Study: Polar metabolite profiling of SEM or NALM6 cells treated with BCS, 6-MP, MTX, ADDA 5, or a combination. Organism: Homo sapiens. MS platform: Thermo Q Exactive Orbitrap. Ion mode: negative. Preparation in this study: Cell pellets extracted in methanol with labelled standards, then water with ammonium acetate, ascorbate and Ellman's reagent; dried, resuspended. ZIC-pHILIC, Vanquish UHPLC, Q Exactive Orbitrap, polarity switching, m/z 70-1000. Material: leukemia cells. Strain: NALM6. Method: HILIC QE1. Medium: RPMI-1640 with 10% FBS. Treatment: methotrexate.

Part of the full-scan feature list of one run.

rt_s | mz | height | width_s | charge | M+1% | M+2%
168 | 235.018 | 6.4e5 | 8 | - | - | -
168 | 163.077 | 6.3e5 | 18 | - | - | -
168 | 176.039 | 5.6e5 | 11 | - | - | -
168 | 792.540 | 5.6e5 | 10 | - | - | -
168 | 166.054 | 4.9e5 | 8 | - | - | -
168 | 153.992 | 4.9e5 | 6 | - | - | -
170 | 229.959 | 5.4e6 | 7 | - | - | -
170 | 442.933 | 3.0e6 | 5 | - | - | -
170 | 233.972 | 1.2e6 | 3 | - | - | -
170 | 222.982 | 1.1e6 | 5 | - | - | -
170 | 261.967 | 9.2e5 | 4 | - | - | -
170 | 253.047 | 9.0e5 | 8 | - | - | -
170 | 84.009 | 8.0e5 | 16 | - | - | -
170 | 150.002 | 7.1e5 | 13 | - | - | -
170 | 462.900 | 7.0e5 | 7 | 1 | 8 | -
170 | 231.955 | 4.8e5 | 5 | - | - | -
170 | 458.876 | 4.0e5 | 9 | - | - | -
170 | 96.009 | 3.9e5 | 21 | - | - | -
171 | 214.985 | 4.0e5 | 13 | - | - | -
175 | 442.933 | 4.8e6 | 4 | 1 | 16 | 15
175 | 229.987 | 4.7e6 | 4 | - | - | -
175 | 490.882 | 3.7e6 | 5 | - | - | -
175 | 261.967 | 2.8e6 | 4 | - | - | -
175 | 430.929 | 2.6e6 | 4 | 1 | 23 | -
175 | 380.057 | 2.4e6 | 5 | 1 | 20 | -
175 | 392.987 | 2.4e6 | 5 | 1 | 18 | -
175 | 353.049 | 2.4e6 | 4 | 1 | 23 | -
175 | 170.010 | 2.3e6 | 8 | - | - | -
175 | 340.014 | 2.3e6 | 5 | - | - | -
175 | 490.954 | 2.2e6 | 4 | - | - | -
175 | 237.052 | 1.9e6 | 5 | - | - | -
175 | 410.961 | 1.6e6 | 4 | - | - | -
175 | 199.991 | 1.6e6 | 16 | - | - | -
175 | 233.972 | 1.6e6 | 4 | - | - | -
175 | 468.018 | 1.6e6 | 5 | 1 | 23 | -
175 | 246.975 | 1.5e6 | 4 | - | - | -
175 | 545.046 | 1.5e6 | 5 | - | - | -
175 | 277.961 | 1.4e6 | 4 | - | - | -
175 | 310.003 | 1.4e6 | 5 | - | - | -
175 | 364.991 | 1.3e6 | 3 | - | - | -
175 | 412.958 | 1.2e6 | 10 | - | - | -
175 | 335.017 | 1.2e6 | 5 | - | - | -
175 | 370.036 | 1.2e6 | 5 | - | - | -
175 | 293.176 | 1.1e6 | 4 | - | - | -
175 | 266.013 | 1.1e6 | 5 | - | - | -
175 | 414.920 | 1.1e6 | 5 | - | - | -
175 | 443.095 | 9.9e5 | 5 | - | - | -
175 | 276.981 | 9.5e5 | 5 | - | - | -
175 | 462.900 | 9.4e5 | 5 | - | - | -
175 | 75.009 | 9.3e5 | 67 | - | - | -
175 | 290.958 | 9.0e5 | 5 | - | - | -
175 | 231.974 | 8.2e5 | 5 | - | - | -
175 | 110.025 | 8.2e5 | 67 | - | - | -
175 | 253.047 | 8.1e5 | 7 | - | - | -
175 | 441.079 | 8.0e5 | 5 | - | - | -
175 | 247.967 | 7.9e5 | 4 | - | - | -
175 | 361.996 | 7.8e5 | 7 | - | - | -
175 | 272.050 | 7.7e5 | 5 | - | - | -
175 | 244.946 | 7.6e5 | 5 | - | - | -
175 | 492.877 | 6.9e5 | 3 | - | - | -
175 | 340.033 | 6.7e5 | 3 | - | - | -
175 | 250.018 | 6.6e5 | 5 | - | - | -
175 | 216.969 | 6.3e5 | 8 | - | - | -
175 | 99.020 | 6.3e5 | 27 | - | - | -
175 | 681.035 | 5.9e5 | 6 | - | - | -
175 | 369.094 | 5.4e5 | 5 | - | - | -
175 | 267.063 | 4.8e5 | 3 | - | - | -
175 | 371.110 | 4.8e5 | 5 | - | - | -
175 | 404.930 | 4.7e5 | 5 | - | - | -
175 | 522.855 | 4.6e5 | 5 | - | - | -
175 | 348.997 | 4.5e5 | 5 | - | - | -
175 | 341.099 | 4.3e5 | 5 | - | - | -
175 | 291.983 | 4.3e5 | 8 | - | - | -
175 | 314.102 | 4.1e5 | 5 | - | - | -
175 | 409.083 | 3.9e5 | 9 | - | - | -
176 | 74.025 | 8.2e5 | 48 | - | - | -
179 | 397.964 | 7.1e6 | 4 | - | - | -
179 | 151.051 | 7.0e6 | 13 | - | - | -
179 | 185.969 | 6.9e6 | 13 | - | - | -
179 | 152.971 | 6.5e6 | 18 | - | - | -
179 | 321.985 | 6.1e6 | 5 | - | - | -
179 | 200.956 | 4.5e6 | 16 | - | - | -
179 | 164.018 | 3.5e6 | 11 | - | - | -
179 | 261.966 | 3.5e6 | 3 | - | - | -
179 | 255.063 | 3.2e6 | 5 | - | - | -
179 | 490.954 | 3.2e6 | 4 | - | - | -
179 | 151.964 | 3.1e6 | 11 | - | - | -
179 | 261.959 | 3.0e6 | 5 | - | - | -
179 | 154.015 | 2.6e6 | 27 | - | - | -
179 | 340.013 | 2.5e6 | 4 | - | - | -
179 | 442.933 | 2.1e6 | 4 | - | - | -
179 | 430.928 | 2.0e6 | 5 | - | - | -
179 | 277.996 | 1.9e6 | 5 | - | - | -
179 | 287.998 | 1.8e6 | 4 | - | - | -
179 | 277.962 | 1.7e6 | 5 | - | - | -
179 | 237.052 | 1.7e6 | 5 | - | - | -
179 | 129.019 | 1.5e6 | 53 | - | - | -
179 | 168.966 | 1.5e6 | 11 | - | - | -
179 | 143.967 | 1.5e6 | 11 | - | - | -
179 | 233.972 | 1.3e6 | 5 | - | - | -
